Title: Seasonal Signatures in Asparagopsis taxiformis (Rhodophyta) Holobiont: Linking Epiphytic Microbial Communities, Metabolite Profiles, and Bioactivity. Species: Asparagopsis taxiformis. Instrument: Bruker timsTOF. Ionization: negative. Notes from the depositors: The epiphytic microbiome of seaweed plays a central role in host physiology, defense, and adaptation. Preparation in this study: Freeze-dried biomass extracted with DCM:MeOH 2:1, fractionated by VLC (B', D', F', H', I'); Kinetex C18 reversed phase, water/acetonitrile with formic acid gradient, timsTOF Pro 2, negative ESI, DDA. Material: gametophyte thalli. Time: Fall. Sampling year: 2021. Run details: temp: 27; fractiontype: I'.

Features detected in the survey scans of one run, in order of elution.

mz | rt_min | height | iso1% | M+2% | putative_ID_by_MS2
381.2316 | 7.00 | 8.1e3 | - | - |
309.1743 | 7.00 | 8.0e3 | - | - |
199.1704 | 7.03 | 2.1e4 | - | - |
305.2157 | 7.03 | 5.5e3 | - | - |
283.1488 | 7.03 | 4.4e3 | - | - |
599.2484 | 7.05 | 1.4e4 | 27 | - |
531.2728 | 7.05 | 6.5e3 | - | - |
639.2409 | 7.05 | 6.0e3 | - | - |
392.2474 | 7.05 | 5.7e3 | - | - |
659.2694 | 7.05 | 3.4e3 | - | - |
481.2571 | 7.08 | 7.2e4 | 26 | - | LPG 16:1, C22H43O9P [M-H]-
705.2923 | 7.08 | 5.1e3 | - | - |
526.3150 | 7.08 | 4.1e3 | - | - |
555.2844 | 7.10 | 1.9e6 | 28 | 8 |
577.2665 | 7.10 | 3.9e4 | 30 | 9 |
581.1825 | 7.10 | 2.2e4 | - | - |
655.2099 | 7.10 | 2.1e4 | 42 | 18 |
583.1968 | 7.10 | 9.7e3 | 37 | 12 |
637.2877 | 7.10 | 8.4e3 | 33 | - |
297.2438 | 7.10 | 6.1e3 | - | - |
277.1486 | 7.13 | 3.2e5 | 31 | - |
278.1484 | 7.13 | 3.9e4 | 28 | - |
505.3016 | 7.13 | 1.3e4 | 27 | - |
725.3422 | 7.13 | 6.9e3 | - | - |
353.2003 | 7.13 | 5.6e3 | - | - |
271.2278 | 7.13 | 4.7e3 | - | - |
134.8946 | 7.13 | 3.8e3 | - | - |
613.2433 | 7.15 | 3.1e3 | - | - |
600.3302 | 7.18 | 6.6e3 | 42 | - |
483.2727 | 7.20 | 1.5e5 | 23 | 5 | LPG 16:0, C22H45O9P [M-H]-
325.1844 | 7.20 | 7.2e4 | 20 | 6 |
505.2546 | 7.20 | 9.6e3 | - | - | C22H43NaO9P-
639.4112 | 7.20 | 6.7e3 | - | - |
605.3541 | 7.20 | 5.4e3 | - | - |
515.2182 | 7.20 | 5.2e3 | - | - |
527.2362 | 7.20 | 4.4e3 | - | - |
581.3002 | 7.23 | 1.2e4 | 32 | - |
741.3728 | 7.23 | 6.0e3 | 46 | - |
362.2367 | 7.23 | 5.7e3 | - | - |
421.2262 | 7.25 | 9.4e4 | 20 | 6 |
531.3173 | 7.25 | 2.8e4 | 26 | - | C27H47O10-
293.1783 | 7.25 | 1.4e4 | - | - |
569.3009 | 7.25 | 5.4e3 | - | - |
383.2438 | 7.25 | 3.9e3 | - | - |
739.2221 | 7.25 | 3.8e3 | - | - |
552.3307 | 7.25 | 3.3e3 | - | - |
284.1565 | 7.28 | 2.1e4 | 30 | - |
667.2111 | 7.28 | 9.2e3 | 27 | - |
689.2396 | 7.28 | 7.2e3 | 35 | - |
385.2595 | 7.28 | 5.9e3 | - | - |
295.2283 | 7.28 | 4.9e3 | - | - |
595.3841 | 7.28 | 3.4e3 | - | - |
122.9675 | 7.28 | 3.2e3 | - | - |
365.2364 | 7.28 | 3.1e3 | - | - |
509.2882 | 7.30 | 3.4e4 | 24 | - |
459.2749 | 7.30 | 5.0e3 | - | - |
487.3426 | 7.32 | 4.3e4 | 34 | 7 |
299.2594 | 7.32 | 5.0e3 | - | - |
478.2935 | 7.32 | 4.0e3 | - | - |
435.2748 | 7.34 | 7.8e3 | 29 | - |
460.3067 | 7.34 | 4.6e3 | - | - |
500.2775 | 7.38 | 3.6e3 | - | - |
225.1863 | 7.41 | 4.6e3 | - | - |
411.2744 | 7.41 | 3.0e3 | - | - |
599.3188 | 7.42 | 3.5e3 | - | - |
339.2002 | 7.45 | 8.7e4 | 22 | 6 |
683.3318 | 7.45 | 7.1e3 | 35 | - |
379.1923 | 7.45 | 4.7e3 | - | - |
604.3254 | 7.45 | 4.2e3 | - | - |
578.3461 | 7.45 | 3.4e3 | - | - |
588.3311 | 7.45 | 3.1e3 | - | - |
602.3467 | 7.47 | 2.0e4 | 32 | - |
609.4009 | 7.47 | 1.5e4 | 34 | - |
504.3535 | 7.47 | 3.0e3 | - | - |
213.1861 | 7.49 | 5.8e3 | - | - |
653.3756 | 7.51 | 4.1e4 | 33 | 7 |
699.3637 | 7.51 | 4.0e4 | 37 | 13 |
713.3964 | 7.51 | 2.9e4 | 37 | 9 |
675.3573 | 7.51 | 8.7e3 | 33 | - |
449.3272 | 7.51 | 4.2e3 | - | - |
689.3516 | 7.51 | 3.6e3 | - | - |
625.3356 | 7.51 | 3.4e3 | - | - |
697.3393 | 7.51 | 3.3e3 | - | - |
337.2059 | 7.53 | 8.7e3 | - | - |
523.3043 | 7.56 | 4.7e3 | - | - |
461.2905 | 7.57 | 6.1e3 | 33 | - |
583.3158 | 7.59 | 3.4e4 | 32 | 9 |
452.2781 | 7.59 | 5.0e3 | - | - |
605.2978 | 7.59 | 3.9e3 | - | - |
369.3010 | 7.59 | 3.7e3 | - | - |
719.3680 | 7.59 | 3.6e3 | - | - |
376.2532 | 7.59 | 3.4e3 | - | - |
437.2906 | 7.61 | 5.1e3 | - | - |
627.3508 | 7.63 | 4.2e3 | - | - |
228.9319 | 7.63 | 3.8e3 | - | - |
313.2385 | 7.65 | 1.0e4 | 23 | - |
659.2869 | 7.65 | 4.8e3 | - | - |
206.9500 | 7.65 | 3.6e3 | - | - |
297.2438 | 7.67 | 1.3e4 | 23 | - |
381.2318 | 7.67 | 6.3e3 | - | - |
473.2823 | 7.69 | 1.7e4 | 30 | - |
556.3256 | 7.69 | 5.4e3 | - | - |
540.3303 | 7.69 | 4.0e3 | - | - |
511.3035 | 7.69 | 3.0e3 | - | - |
554.3462 | 7.71 | 2.6e4 | 32 | - |
409.2360 | 7.71 | 4.3e3 | - | - |
623.4163 | 7.75 | 8.7e4 | 38 | 9 |
299.2016 | 7.75 | 5.0e4 | 23 | - |
645.3979 | 7.75 | 1.0e4 | 33 | - |
179.0561 | 7.75 | 6.5e3 | - | - |
425.2577 | 7.75 | 4.9e3 | - | - |
478.2943 | 7.75 | 3.1e3 | - | - |
480.3090 | 7.77 | 6.5e3 | 30 | - |
321.2103 | 7.77 | 4.9e3 | - | - |
738.2841 | 7.79 | 4.5e3 | - | - |
357.2537 | 7.79 | 4.0e3 | - | - |
469.2839 | 7.81 | 3.6e3 | - | - |
299.2593 | 7.83 | 4.0e3 | - | - |
580.3616 | 7.85 | 2.1e4 | 28 | - |
188.9394 | 7.85 | 7.1e3 | - | - |
582.3410 | 7.85 | 4.2e3 | - | - |
435.2516 | 7.85 | 3.6e3 | - | - |
492.3085 | 7.85 | 3.0e3 | - | - |
233.1547 | 7.87 | 1.7e4 | 19 | - |
239.2016 | 7.87 | 1.0e4 | - | - |
413.2906 | 7.87 | 3.2e3 | - | - |
255.2330 | 7.89 | 7.1e4 | 18 | - |
463.3425 | 7.89 | 5.4e3 | - | - |
639.4106 | 7.89 | 3.8e3 | - | - |
419.2801 | 7.93 | 3.0e3 | - | - |
477.3583 | 7.95 | 1.4e4 | 32 | - |
301.2172 | 7.97 | 3.9e3 | - | - |
227.2017 | 7.99 | 1.6e5 | 15 | 1 |
277.2175 | 8.06 | 6.5e3 | 27 | - |
250.1448 | 8.09 | 5.5e3 | - | - |
491.3223 | 8.11 | 2.2e4 | 26 | - |
551.3434 | 8.11 | 1.7e4 | 30 | - |
527.2988 | 8.11 | 9.1e3 | 26 | 37 |
513.3041 | 8.11 | 3.7e3 | - | - |
532.3853 | 8.15 | 4.0e3 | - | - |
449.2228 | 8.22 | 4.0e3 | - | - |
666.0590 | 8.26 | 4.4e3 | - | - |
205.1596 | 8.28 | 2.0e5 | 15 | - |
281.2484 | 8.31 | 1.8e4 | 24 | - |
253.2171 | 8.33 | 1.9e5 | 17 | - |
291.1966 | 8.35 | 2.9e4 | 21 | - |
341.2695 | 8.40 | 6.5e3 | - | - |
582.3770 | 8.42 | 4.2e3 | - | - |
303.2331 | 8.44 | 4.5e3 | - | - |
241.2172 | 8.46 | 1.9e5 | 17 | 2 |
429.2467 | 8.46 | 3.4e3 | 39 | - |
279.2329 | 8.53 | 1.3e5 | 20 | - |
353.3059 | 8.53 | 4.1e4 | 26 | - |
525.3427 | 8.53 | 5.9e3 | 32 | - |
343.2672 | 8.55 | 3.2e3 | - | - |
433.3320 | 8.58 | 5.5e3 | - | - |
639.3781 | 8.60 | 3.2e3 | - | - |
301.2172 | 8.64 | 2.5e4 | 22 | - |
439.3061 | 8.68 | 1.8e4 | 27 | - |
484.3047 | 8.73 | 8.4e3 | - | - |
267.2330 | 8.75 | 3.5e4 | 18 | - |
352.3216 | 8.75 | 1.6e4 | - | - |
412.3426 | 8.75 | 1.4e4 | 26 | - |
351.2902 | 8.78 | 2.0e4 | 25 | - |
669.4569 | 8.78 | 9.7e3 | - | - |
522.3810 | 8.78 | 3.3e3 | - | - |
341.2693 | 8.80 | 3.9e3 | - | - |
271.2279 | 8.80 | 3.6e3 | - | - |
428.3375 | 8.83 | 5.0e3 | - | - |
350.3061 | 8.83 | 3.9e3 | - | - |
534.3019 | 8.85 | 7.2e3 | - | - |
447.3474 | 8.87 | 9.6e3 | 33 | - |
479.3191 | 8.92 | 8.1e3 | - | - |
255.2328 | 8.94 | 2.7e6 | 17 | 2 |
585.5274 | 8.94 | 4.1e4 | 41 | 12 |
561.4372 | 8.94 | 7.4e3 | 45 | - |
729.6240 | 8.94 | 5.7e3 | 54 | - |
377.3039 | 8.94 | 4.7e3 | - | - |
295.2252 | 8.94 | 4.6e3 | - | - |
663.5037 | 8.94 | 4.3e3 | - | - |
447.2367 | 8.94 | 4.2e3 | 31 | - |
337.2357 | 8.94 | 3.8e3 | - | - |
313.1912 | 8.94 | 3.6e3 | - | - |
355.2121 | 8.94 | 3.2e3 | - | - |
323.2205 | 8.97 | 5.1e3 | - | - |
785.4499 | 9.00 | 3.2e4 | 49 | - |
355.3214 | 9.03 | 6.5e3 | - | - |
549.3825 | 9.03 | 5.1e3 | - | - |
590.4454 | 9.03 | 5.1e3 | - | - |
667.4086 | 9.06 | 4.1e4 | 38 | 12 |
467.2311 | 9.06 | 4.8e3 | 41 | - |
443.2416 | 9.09 | 6.3e4 | 30 | 44 |
761.4500 | 9.09 | 4.3e3 | - | - |
303.2328 | 9.12 | 4.0e4 | 22 | - |
651.4470 | 9.12 | 2.4e4 | 44 | - |
637.4311 | 9.12 | 7.8e3 | 32 | - |
627.4024 | 9.12 | 3.8e3 | - | - |
281.2485 | 9.15 | 1.1e6 | 20 | 2 |
655.4209 | 9.15 | 1.5e5 | 42 | 10 | C39H59O8-
691.3970 | 9.15 | 6.0e4 | 44 | 38 | C39H60ClO8-
611.5430 | 9.15 | 1.7e4 | 47 | 13 |
381.3370 | 9.15 | 4.3e3 | - | - |
755.6398 | 9.15 | 3.2e3 | - | - |
295.2641 | 9.18 | 1.0e4 | 25 | - |
236.9160 | 9.18 | 7.8e3 | - | - |
461.3631 | 9.21 | 1.6e4 | 28 | - |
563.3983 | 9.21 | 1.1e4 | 34 | - |
604.4612 | 9.21 | 5.0e3 | - | - |
787.4657 | 9.25 | 2.0e4 | 49 | - |
921.3873 | 9.25 | 1.8e4 | 51 | - |
649.4305 | 9.25 | 7.7e3 | - | - |
469.2869 | 9.25 | 4.8e3 | - | - |
634.4719 | 9.25 | 3.6e3 | - | - |
737.4503 | 9.28 | 1.8e5 | 41 | 14 |
695.3108 | 9.28 | 1.9e4 | - | - |
410.2657 | 9.28 | 3.7e3 | - | - |
415.3065 | 9.31 | 1.3e4 | - | - |
607.4246 | 9.31 | 8.3e3 | 41 | - |
590.4449 | 9.31 | 5.1e3 | - | - |
271.2550 | 9.31 | 4.1e3 | - | - |
401.2907 | 9.31 | 3.2e3 | - | - |
763.4656 | 9.34 | 7.0e4 | 46 | - |
813.4818 | 9.34 | 6.2e3 | 48 | - |
407.2651 | 9.37 | 1.2e5 | 30 | - |
307.2643 | 9.37 | 3.4e3 | - | - |
843.3932 | 9.37 | 3.1e3 | - | - |
845.3904 | 9.40 | 3.4e3 | - | - |
269.2486 | 9.43 | 2.2e5 | 19 | - |
789.4817 | 9.43 | 1.2e4 | 44 | - |
599.5435 | 9.43 | 6.2e3 | 47 | - |
589.4138 | 9.43 | 5.1e3 | 46 | - |
839.4971 | 9.47 | 1.2e5 | 48 | 17 |
467.2861 | 9.47 | 3.9e4 | 33 | - |
577.4141 | 9.47 | 1.7e4 | 35 | 11 |
751.4660 | 9.47 | 1.1e4 | - | - |
997.4195 | 9.47 | 8.1e3 | 51 | - |
547.4201 | 9.47 | 3.4e3 | - | - |
453.2705 | 9.50 | 2.9e4 | 33 | 13 |
409.2643 | 9.50 | 1.4e4 | - | - |
672.2920 | 9.50 | 1.1e4 | - | - |
239.0599 | 9.50 | 5.6e3 | - | - |
305.2479 | 9.53 | 3.6e3 | - | - |
242.1761 | 9.56 | 2.7e4 | 12 | - | C13H24NO3-
157.1232 | 9.56 | 1.6e4 | 12 | - |
691.4545 | 9.56 | 5.4e3 | - | - |
381.3733 | 9.56 | 5.2e3 | 33 | - |
297.2792 | 9.56 | 4.8e3 | - | - |
815.4962 | 9.56 | 3.7e3 | - | - |
783.5261 | 9.56 | 3.4e3 | - | - |
591.4292 | 9.59 | 5.6e4 | 39 | 10 |
949.4183 | 9.59 | 1.7e4 | - | - |
603.4289 | 9.62 | 3.4e3 | - | - |
653.4275 | 9.62 | 3.3e3 | 39 | - |
765.4811 | 9.65 | 1.3e6 | 43 | 14 |
555.2668 | 9.65 | 3.2e3 | - | - |
295.2641 | 9.68 | 8.9e4 | 20 | - |
791.4967 | 9.68 | 8.2e4 | 48 | 15 |
841.5118 | 9.68 | 2.2e4 | 44 | 18 |
567.3893 | 9.68 | 1.7e4 | 35 | - |
575.4338 | 9.68 | 6.4e3 | - | - |
339.3267 | 9.72 | 2.4e4 | 25 | - |
223.0284 | 9.72 | 1.2e4 | - | - |
523.3930 | 9.72 | 3.5e3 | - | - |
686.3076 | 9.75 | 1.3e5 | 32 | 5 |
700.3233 | 9.75 | 7.4e4 | 30 | 6 |
561.4189 | 9.75 | 1.1e4 | - | - |
640.3025 | 9.75 | 8.9e3 | 28 | - |
496.2815 | 9.75 | 5.0e3 | - | - |
476.2756 | 9.75 | 5.0e3 | 35 | - |
556.3000 | 9.75 | 3.9e3 | - | - |
680.3171 | 9.75 | 3.5e3 | 41 | - |
923.5938 | 9.75 | 3.2e3 | - | - |
516.2876 | 9.78 | 1.2e4 | 27 | - |
676.2776 | 9.78 | 6.9e3 | 35 | 39 |
369.3009 | 9.78 | 5.6e3 | - | - |
405.0364 | 9.78 | 3.5e3 | - | - |
391.0208 | 9.78 | 3.5e3 | - | - |
658.2766 | 9.81 | 2.9e4 | 32 | - |
672.2926 | 9.81 | 1.7e4 | 29 | - |
605.4452 | 9.81 | 9.4e3 | 36 | - |
332.2961 | 9.81 | 3.5e3 | - | - |
488.2570 | 9.81 | 3.4e3 | - | - |
673.4838 | 9.81 | 3.0e3 | - | - |
779.4981 | 9.84 | 1.4e4 | 52 | - |
667.4214 | 9.84 | 1.2e4 | - | - |
283.2643 | 9.90 | 1.6e6 | 19 | 2 |
613.5596 | 9.90 | 4.2e4 | 43 | 11 |
575.4346 | 9.90 | 2.3e4 | 39 | - |
757.6550 | 9.90 | 6.7e3 | - | - |
693.4712 | 9.97 | 8.1e3 | 45 | - |
351.2030 | 9.97 | 4.7e3 | 30 | - |
859.5352 | 10.00 | 6.3e3 | - | - |
479.3742 | 10.00 | 3.2e3 | - | - |
793.5135 | 10.03 | 2.1e5 | 47 | 16 |
309.2803 | 10.03 | 1.7e4 | 24 | - |
949.6092 | 10.03 | 7.3e3 | 48 | 21 |
935.5926 | 10.03 | 4.0e3 | 52 | - |
819.5295 | 10.06 | 1.1e4 | - | - |
925.5657 | 10.06 | 3.9e3 | 43 | 51 |
423.3842 | 10.06 | 3.8e3 | 37 | - |
719.4867 | 10.09 | 1.1e4 | 46 | - |
367.3580 | 10.09 | 7.0e3 | 26 | - |
465.3073 | 10.09 | 4.4e3 | 37 | - |
590.4911 | 10.09 | 3.6e3 | - | - |
313.0791 | 10.12 | 5.7e3 | - | - |
452.2942 | 10.12 | 4.6e3 | - | - |
554.5152 | 10.12 | 3.7e3 | - | - |
165.0410 | 10.12 | 3.0e3 | - | - |
112.9856 | 10.15 | 2.3e4 | - | - |
507.4055 | 10.15 | 6.8e3 | - | - |
720.2948 | 10.15 | 4.4e3 | - | - |
832.3230 | 10.15 | 4.0e3 | 47 | - |
589.4510 | 10.15 | 3.6e3 | - | - |
328.2852 | 10.15 | 3.4e3 | - | - |
451.2929 | 10.22 | 1.6e4 | - | - |
405.2860 | 10.22 | 1.1e4 | 35 | - |
441.2626 | 10.22 | 8.7e3 | - | - |
903.6224 | 10.22 | 6.8e3 | 45 | - |
538.4477 | 10.22 | 5.7e3 | - | - |
375.2934 | 10.25 | 1.0e5 | - | - |
389.3090 | 10.28 | 2.7e5 | 27 | 6 |
311.2957 | 10.28 | 2.3e4 | - | - |
889.4629 | 10.28 | 3.3e3 | - | - |
851.4876 | 10.28 | 3.2e3 | - | - |
853.4874 | 10.28 | 3.1e3 | - | - |
733.5057 | 10.28 | 3.0e3 | - | - |
407.3530 | 10.34 | 7.5e3 | - | - |
655.4228 | 10.34 | 4.2e3 | 47 | - |
376.2962 | 10.37 | 2.9e4 | - | - |
459.3263 | 10.37 | 6.8e3 | - | - |
216.8329 | 10.37 | 4.3e3 | - | - |
809.5404 | 10.37 | 3.8e3 | 44 | - |
443.3528 | 10.41 | 1.7e4 | 27 | - |
621.4360 | 10.41 | 9.2e3 | 32 | - |
607.4212 | 10.41 | 6.7e3 | - | - |
377.2945 | 10.41 | 6.5e3 | 30 | - |
456.8709 | 10.41 | 3.5e3 | 74 | - |
297.2802 | 10.44 | 1.8e4 | - | - |
365.2650 | 10.44 | 6.7e3 | 28 | 36 |
821.5439 | 10.47 | 1.1e4 | 52 | - |
519.3905 | 10.50 | 3.7e5 | 37 | 13 |
663.4876 | 10.50 | 6.9e3 | 55 | 25 |
297.0477 | 10.50 | 5.2e3 | - | - |
975.6243 | 10.50 | 4.7e3 | 64 | - |
699.5055 | 10.50 | 4.2e3 | - | - |
788.6074 | 10.50 | 3.3e3 | - | - |
961.6097 | 10.50 | 3.0e3 | 58 | - |
329.2882 | 10.53 | 1.2e5 | 26 | - |
759.5257 | 10.53 | 3.7e4 | 44 | 13 |
745.5098 | 10.53 | 2.2e4 | 47 | - |
735.4814 | 10.53 | 1.7e4 | 45 | 48 |
668.3179 | 10.53 | 6.2e3 | 36 | - |
570.5097 | 10.53 | 5.5e3 | 57 | - |
931.4540 | 10.53 | 4.8e3 | - | - |
682.3328 | 10.53 | 4.7e3 | - | - |
606.4865 | 10.53 | 3.9e3 | - | - |
951.5793 | 10.53 | 3.2e3 | 62 | 50 |
564.4629 | 10.56 | 4.1e3 | - | - |
522.3923 | 10.60 | 1.2e4 | - | - |
645.4764 | 10.60 | 8.3e3 | - | - |
671.4913 | 10.63 | 4.5e3 | - | - |
328.2860 | 10.63 | 3.2e3 | - | - |
326.2701 | 10.66 | 7.5e3 | 30 | - |
485.2712 | 10.66 | 5.2e3 | - | - |
548.4244 | 10.66 | 4.1e3 | - | - |
734.3088 | 10.66 | 3.0e3 | - | - |
580.3594 | 10.69 | 1.2e4 | - | - |
585.3598 | 10.69 | 3.7e3 | 44 | - |
785.6690 | 10.72 | 3.0e4 | - | - |
785.5412 | 10.72 | 2.9e4 | 54 | 16 |
715.6092 | 10.72 | 1.2e4 | - | - |
729.6250 | 10.72 | 8.1e3 | 54 | - |
419.1513 | 10.72 | 5.6e3 | - | - |
409.3114 | 10.72 | 4.5e3 | - | - |
515.2819 | 10.72 | 3.9e3 | - | - |
537.3946 | 10.72 | 3.8e3 | - | - |
717.5732 | 10.72 | 3.3e3 | - | - |
732.2920 | 10.72 | 3.1e3 | - | - |
701.5937 | 10.75 | 6.3e5 | 51 | 20 |
533.4062 | 10.75 | 2.7e5 | - | - |
509.3617 | 10.75 | 2.2e5 | 35 | 41 |
474.3875 | 10.75 | 1.3e5 | 32 | 9 |
641.5727 | 10.75 | 1.3e5 | 54 | 21 |
533.3520 | 10.75 | 6.1e4 | 43 | - |
654.3021 | 10.75 | 3.8e4 | 27 | - |
587.3393 | 10.75 | 3.7e4 | 42 | 47 |
593.3736 | 10.75 | 3.1e4 | 45 | 22 |
653.4585 | 10.75 | 2.1e4 | 50 | 48 |
551.3625 | 10.75 | 2.0e4 | 46 | 26 |
771.5256 | 10.75 | 1.7e4 | 47 | 82 |
761.4969 | 10.75 | 1.3e4 | 50 | 37 |
769.5464 | 10.75 | 1.1e4 | 42 | - |
162.9825 | 10.75 | 1.1e4 | - | - |
705.5894 | 10.75 | 1.1e4 | 42 | 31 |
611.3293 | 10.75 | 8.9e3 | 50 | 31 |
569.3289 | 10.75 | 6.7e3 | 40 | 55 |
597.3683 | 10.75 | 5.1e3 | 37 | - |
221.0672 | 10.75 | 4.8e3 | - | - |
659.4925 | 10.75 | 4.6e3 | - | - |
719.5497 | 10.75 | 4.1e3 | 57 | - |
